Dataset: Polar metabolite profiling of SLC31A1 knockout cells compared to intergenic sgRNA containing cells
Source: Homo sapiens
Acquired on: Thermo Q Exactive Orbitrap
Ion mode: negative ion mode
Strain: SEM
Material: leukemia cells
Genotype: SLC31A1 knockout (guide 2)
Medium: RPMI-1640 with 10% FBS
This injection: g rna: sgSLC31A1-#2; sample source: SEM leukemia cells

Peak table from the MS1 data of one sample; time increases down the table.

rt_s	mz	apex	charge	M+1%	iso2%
744	198.060	5.2e5	-	-	-
744	154.003	4.6e5	-	-	-
744	154.014	2.7e5	-	-	-
744	154.047	2.4e5	-	-	-
744	407.083	1.5e5	-	-	-
744	223.025	1.1e5	-	-	-
744	124.003	1.0e5	-	-	-
745	175.025	3.3e5	-	-	-
745	328.068	1.4e5	-	-	-
745	226.036	1.2e5	-	-	-
746	244.046	7.6e5	1	13	-
746	309.992	2.1e5	-	-	-
746	267.015	1.7e5	-	-	-
746	182.993	1.5e5	-	-	-
746	157.014	1.3e5	-	-	-
746	236.105	1.1e5	-	-	-
746	429.068	9.2e4	-	-	-
747	163.025	1.3e6	1	6	-
747	310.988	7.5e5	-	-	-
747	285.025	1.2e5	-	-	-
747	198.010	9.8e4	-	-	-
748	388.966	6.4e5	1	12	-
748	101.024	4.4e5	-	-	-
748	353.073	2.7e5	-	-	-
748	153.946	2.6e5	-	-	-
748	227.020	2.5e5	-	-	-
748	277.057	1.9e5	-	-	-
748	345.047	1.8e5	-	-	-
748	358.956	1.5e5	-	-	-
748	359.062	1.4e5	-	-	-
748	213.004	1.0e5	-	-	-
748	466.943	1.0e5	-	-	-
748	297.047	9.9e4	-	-	-
748	201.986	9.4e4	-	-	-
750	205.035	2.3e5	-	-	-
750	367.052	1.3e5	-	-	-
750	385.041	1.1e5	-	-	-
750	266.998	8.7e4	-	-	-
751	249.025	1.0e6	1	8	-
751	96.977	3.3e5	-	-	-
751	259.046	2.7e5	-	-	-
751	365.036	1.8e5	-	-	-
751	197.968	1.8e5	-	-	-
751	387.969	1.5e5	-	-	-
751	604.070	1.4e5	-	-	-
752	321.047	7.0e5	1	13	-
752	153.019	1.6e5	-	-	-
752	277.020	1.3e5	-	-	-
752	155.035	1.1e5	-	-	-
752	271.046	1.1e5	-	-	-
752	123.994	9.5e4	-	-	-
752	260.017	9.4e4	-	-	-
752	427.940	8.7e4	-	-	-
753	215.020	4.7e5	-	-	-
753	261.025	3.4e5	-	-	-
753	423.078	1.6e5	-	-	-
753	380.052	1.6e5	-	-	-
753	113.024	1.4e5	-	-	-
753	290.947	1.0e5	-	-	-
753	350.975	8.9e4	-	-	-
754	110.991	8.4e5	-	-	-
754	108.004	7.1e5	-	-	-
754	363.038	3.1e5	-	-	-
754	362.042	1.1e5	-	-	-
754	340.931	1.0e5	-	-	-
756	337.041	8.9e5	1	18	-
756	381.048	6.4e5	1	20	-
756	303.036	2.8e5	-	-	-
756	377.036	2.7e5	-	-	-
756	124.994	1.4e5	-	-	-
756	156.003	1.4e5	-	-	-
756	297.025	1.1e5	-	-	-
756	365.994	8.9e4	-	-	-
756	167.035	8.9e4	-	-	-
757	153.990	6.1e5	-	-	-
757	211.025	1.7e5	-	-	-
757	300.036	9.7e4	-	-	-
757	259.009	9.0e4	-	-	-
758	286.068	8.0e5	-	-	-
758	197.914	5.8e5	-	-	-
758	319.031	3.8e5	-	-	-
758	326.061	2.7e5	-	-	-
758	790.943	1.6e5	-	-	-
758	213.999	1.2e5	-	-	-
758	253.035	1.1e5	-	-	-
758	243.062	9.7e4	-	-	-
758	269.030	8.8e4	-	-	-
759	291.036	3.7e5	-	-	-
759	154.994	3.1e5	-	-	-
759	198.016	2.0e5	-	-	-
759	181.014	1.5e5	-	-	-
759	287.052	1.4e5	-	-	-
759	301.057	9.1e4	-	-	-
759	168.030	8.9e4	-	-	-
760	198.059	5.5e5	-	-	-
760	197.010	2.3e5	-	-	-
760	123.994	1.2e5	-	-	-
760	417.068	9.9e4	-	-	-
761	198.986	1.0e6	-	-	-
761	197.910	5.6e5	-	-	-
